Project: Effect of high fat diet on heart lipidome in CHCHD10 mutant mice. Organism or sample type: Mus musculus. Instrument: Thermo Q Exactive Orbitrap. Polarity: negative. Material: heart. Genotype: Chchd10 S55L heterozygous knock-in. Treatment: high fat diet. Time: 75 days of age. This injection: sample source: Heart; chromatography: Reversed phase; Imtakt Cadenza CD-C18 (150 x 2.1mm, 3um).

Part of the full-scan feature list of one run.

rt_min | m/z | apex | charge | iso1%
22.00 | 668.577 | 1.6e6 | - | -
22.00 | 873.680 | 7.1e5 | 1 | 71
22.02 | 637.590 | 5.1e6 | 1 | 40
22.02 | 654.580 | 3.8e6 | 1 | 41
22.02 | 627.561 | 8.6e5 | 1 | 37
22.10 | 1009.750 | 1.1e6 | 1 | 66
22.16 | 709.610 | 1.5e7 | 1 | 48
22.16 | 682.592 | 5.4e6 | - | -
22.18 | 692.620 | 1.9e7 | 1 | 47
22.24 | 656.576 | 5.2e6 | 1 | 47
22.24 | 766.541 | 7.1e5 | 1 | 49
22.26 | 666.605 | 3.0e7 | 1 | 46
22.26 | 683.595 | 1.5e7 | 1 | 44
22.26 | 1543.965 | 8.7e5 | 1 | 89
22.40 | 1445.950 | 5.4e6 | 1 | 86
22.46 | 1495.964 | 2.3e7 | 1 | 93
22.46 | 1517.945 | 1.7e6 | 1 | 93
22.48 | 1037.780 | 7.3e5 | 1 | 64
22.50 | 670.592 | 8.6e5 | 1 | 45
22.50 | 1151.811 | 8.5e5 | 1 | 75
22.52 | 680.620 | 1.2e7 | 1 | 46
22.52 | 697.610 | 3.4e6 | 1 | 46
22.52 | 1521.978 | 2.0e6 | 1 | 97
22.54 | 1471.962 | 1.3e7 | 1 | 92
22.54 | 1395.932 | 1.6e6 | 1 | 89
22.55 | 1421.949 | 5.6e6 | 1 | 92
22.59 | 1448.818 | 7.9e5 | 3 | 164
22.61 | 1447.964 | 2.3e8 | 1 | 89
22.61 | 723.479 | 3.7e6 | 2 | 81
22.61 | 1469.945 | 2.1e6 | 1 | 88
22.63 | 1450.158 | 7.8e5 | - | -
22.65 | 1105.190 | 8.5e5 | 2 | 91
22.67 | 1473.977 | 2.9e7 | 1 | 92
22.67 | 1498.980 | 6.3e6 | - | -
22.67 | 692.997 | 1.6e6 | - | -
22.67 | 831.458 | 1.1e6 | 1 | 52
22.71 | 1435.966 | 6.9e5 | 1 | 80
22.75 | 694.635 | 1.5e7 | 1 | 48
22.75 | 1499.989 | 5.1e6 | 1 | 71
22.75 | 711.625 | 1.5e6 | 1 | 50
